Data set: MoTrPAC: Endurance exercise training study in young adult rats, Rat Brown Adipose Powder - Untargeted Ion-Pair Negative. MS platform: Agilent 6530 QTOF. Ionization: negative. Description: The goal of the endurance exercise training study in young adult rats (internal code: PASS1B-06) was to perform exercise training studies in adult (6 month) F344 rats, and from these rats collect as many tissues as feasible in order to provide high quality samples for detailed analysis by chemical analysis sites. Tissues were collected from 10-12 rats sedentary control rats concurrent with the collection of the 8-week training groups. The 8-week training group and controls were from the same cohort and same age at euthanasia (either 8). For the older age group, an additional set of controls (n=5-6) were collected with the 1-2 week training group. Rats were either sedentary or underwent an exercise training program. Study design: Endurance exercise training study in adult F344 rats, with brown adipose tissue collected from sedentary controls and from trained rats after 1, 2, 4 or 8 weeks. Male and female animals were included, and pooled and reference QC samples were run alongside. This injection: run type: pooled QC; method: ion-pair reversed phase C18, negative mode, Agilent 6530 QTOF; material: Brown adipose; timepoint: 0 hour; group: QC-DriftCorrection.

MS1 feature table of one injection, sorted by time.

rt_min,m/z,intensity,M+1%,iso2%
9.13,1007.239,3.8e3,43,30
9.13,734.067,2.6e3,-,-
9.13,756.050,1.8e3,-,-
9.15,146.966,7.7e3,-,-
9.15,485.101,4.1e3,-,-
9.15,625.161,2.0e3,-,-
9.16,257.028,7.5e3,-,-
9.16,117.019,6.3e3,-,-
9.16,765.161,3.7e3,-,-
9.18,350.037,6.2e3,-,-
9.18,1034.219,5.8e3,-,-
9.18,338.066,3.0e3,-,-
9.18,232.011,2.7e3,-,-
9.18,979.160,2.6e3,-,-
9.20,1149.211,3.2e3,55,-
9.20,938.176,2.9e3,95,-
9.20,1043.694,2.8e3,92,-
9.23,1194.862,7.4e3,36,-
9.23,923.102,6.7e3,21,-
9.23,1195.196,6.5e3,-,-
9.23,341.084,5.9e3,-,-
9.23,1150.689,4.9e3,34,-
9.23,939.649,4.6e3,-,-
9.23,1195.531,4.2e3,-,-
9.23,1124.518,3.9e3,-,-
9.23,1045.171,3.9e3,68,-
9.23,1124.853,3.4e3,-,-
9.23,1185.238,3.2e3,41,-
9.23,974.205,2.7e3,29,-
9.23,308.004,2.6e3,-,-
9.23,483.020,2.1e3,-,-
9.23,883.114,2.0e3,-,-
9.23,1094.147,2.0e3,-,-
9.23,1134.135,2.0e3,-,-
9.23,1131.844,1.9e3,-,-
9.25,120.981,3.4e3,-,-
9.25,519.041,3.4e3,-,-
9.25,1125.184,2.9e3,-,-
9.25,387.972,2.8e3,-,-
9.25,1151.185,2.7e3,-,-
9.25,988.635,2.7e3,-,-
9.25,200.947,2.3e3,-,-
9.25,940.150,2.2e3,-,-
9.25,694.055,1.9e3,-,-
9.26,960.147,8.0e3,-,-
9.26,854.126,6.2e3,60,-
9.26,629.134,6.1e3,27,-
9.26,536.068,4.4e3,-,-
9.26,1076.654,3.8e3,-,-
9.26,564.063,2.7e3,-,-
9.26,966.001,2.6e3,-,-
9.26,198.918,2.3e3,-,-
9.26,271.985,2.2e3,-,-
9.26,730.076,2.1e3,33,-
9.26,971.139,2.0e3,-,-
9.28,399.046,8.6e3,-,-
9.28,1092.119,7.4e3,27,-
9.28,1181.672,7.1e3,33,-
9.28,881.085,6.8e3,29,-
9.28,311.977,5.6e3,-,-
9.28,670.049,4.4e3,29,-
9.28,523.012,4.0e3,-,-
9.28,1182.174,4.0e3,22,-
9.28,970.636,4.0e3,25,-
9.28,309.954,3.3e3,-,-
9.28,1192.662,3.0e3,-,-
9.28,1058.150,2.8e3,-,-
9.28,1178.664,2.7e3,-,-
9.28,1087.144,2.7e3,-,-
9.28,459.012,2.2e3,-,-
9.30,557.092,5.2e3,-,-
9.30,163.937,3.4e3,-,-
9.30,768.128,3.3e3,-,-
9.30,1114.105,3.1e3,-,-
9.30,181.947,2.5e3,-,-
9.30,506.040,2.0e3,-,-
9.30,1044.694,1.9e3,-,-
9.31,676.064,7.3e3,21,-
9.31,1120.117,4.9e3,29,-
9.31,295.006,3.6e3,-,-
9.31,909.082,3.2e3,-,-
9.31,903.068,2.6e3,-,-
9.31,322.045,2.1e3,-,-
9.33,846.157,9.3e3,32,13
9.33,1057.191,8.0e3,42,-
9.33,528.024,3.9e3,-,-
9.33,1079.168,2.6e3,-,-
9.33,761.041,2.2e3,-,-
9.35,698.116,6.9e3,-,-
9.35,837.088,6.2e3,25,-
9.35,1009.101,4.5e3,28,-
9.35,1048.122,4.4e3,33,107
9.35,1026.142,4.2e3,-,-
9.35,635.121,4.1e3,-,-
9.35,859.068,2.1e3,-,-
9.36,820.047,5.7e3,-,-
9.36,622.069,5.1e3,27,-
9.36,987.119,3.8e3,28,-
9.36,626.052,3.5e3,19,-
9.36,1031.086,3.1e3,25,-
9.36,689.048,2.7e3,-,-
9.36,1179.196,2.6e3,57,-
9.38,133.014,5.5e3,-,-
9.38,1153.084,4.4e3,36,22
9.38,643.117,4.2e3,24,-
9.38,1170.123,3.9e3,43,-
9.38,1028.146,3.8e3,28,-
9.38,672.008,3.4e3,42,-
9.38,1072.109,2.3e3,-,-
9.38,650.029,2.2e3,37,-
9.38,1192.105,2.1e3,-,-
9.40,817.110,3.6e3,27,-
9.40,289.018,2.5e3,-,-
9.41,861.074,6.4e3,29,15
9.41,644.029,2.6e3,-,-
9.43,691.051,7.7e3,23,-
9.43,707.016,5.4e3,27,-
9.43,705.999,3.6e3,-,-
9.43,704.042,2.9e3,39,-
9.43,710.059,2.4e3,-,-
9.43,953.136,2.3e3,42,-
9.43,726.030,2.3e3,-,-
9.43,839.287,2.1e3,41,-
9.45,1142.117,3.8e3,32,25
9.45,1164.101,2.2e3,-,-
9.46,798.011,3.6e3,31,-
9.46,614.130,2.7e3,-,-
9.46,803.105,2.1e3,-,-
9.48,386.034,5.9e3,24,11
9.48,524.112,4.9e3,27,-
9.50,174.041,6.9e3,-,-
9.50,782.143,4.4e3,31,-
9.50,663.085,3.7e3,26,-
9.50,259.019,3.5e3,-,-
9.53,698.123,4.9e3,32,-
9.55,633.127,3.7e3,37,-
9.55,610.057,3.0e3,-,-
9.55,821.093,2.8e3,34,-
9.55,695.034,2.3e3,-,-
9.55,217.003,2.1e3,-,-
9.55,799.109,2.1e3,-,-
9.56,346.055,7.5e3,-,-
9.56,673.053,6.1e3,29,-
9.56,468.095,3.0e3,-,-
9.56,514.324,2.1e3,-,-
9.56,130.944,2.0e3,-,-
9.58,467.091,5.3e3,-,-
9.58,161.913,2.4e3,-,-
9.58,431.034,1.9e3,-,-
9.60,703.064,3.2e3,-,-
9.60,640.068,3.1e3,-,-
9.63,749.189,3.6e3,53,25
9.65,659.008,4.1e3,25,-
9.65,124.984,3.3e3,-,-
9.65,656.034,2.2e3,-,-
9.65,1177.153,2.0e3,51,-
9.66,791.082,6.3e3,-,-
9.66,750.002,6.0e3,33,-
9.66,1183.081,4.6e3,49,-
9.66,834.978,3.9e3,-,-
9.66,687.049,3.8e3,20,-
9.66,1155.085,3.0e3,38,-
9.66,662.049,2.8e3,49,-
9.66,813.066,2.2e3,-,-
9.66,1170.215,2.0e3,49,-
9.66,678.020,1.9e3,-,-
9.66,743.984,1.9e3,34,-
9.68,788.068,6.7e3,37,-
9.68,382.100,3.5e3,-,-
9.68,810.050,3.3e3,-,-
9.68,1177.067,2.4e3,37,24
9.68,905.128,2.4e3,58,-
9.70,207.015,2.4e3,-,-
9.70,135.030,2.2e3,-,-
9.71,1023.069,7.5e3,36,13
9.71,682.128,7.4e3,27,8
9.71,160.044,3.5e3,-,-
9.71,1045.052,2.8e3,-,-
9.73,526.995,3.9e3,-,-
9.73,962.066,3.3e3,-,-
9.73,463.999,2.3e3,-,-
9.73,115.004,2.2e3,-,-
9.75,487.973,2.2e3,-,-
9.75,326.193,2.1e3,-,-
9.75,678.097,2.0e3,-,-
9.75,504.078,1.9e3,-,-
9.76,369.276,3.3e3,-,-
9.76,184.986,2.8e3,-,-
9.78,764.050,8.7e3,25,-
9.78,928.062,3.7e3,27,-
9.78,849.028,3.0e3,-,-
9.78,953.104,2.9e3,-,-
9.78,195.992,2.9e3,-,-
9.78,137.037,2.6e3,-,-
9.78,457.014,2.4e3,-,-
9.78,381.985,2.1e3,-,-
9.81,1057.953,8.4e3,30,-
9.81,59.015,5.8e3,-,-
9.81,216.910,4.4e3,-,-
9.81,1079.934,3.7e3,-,-
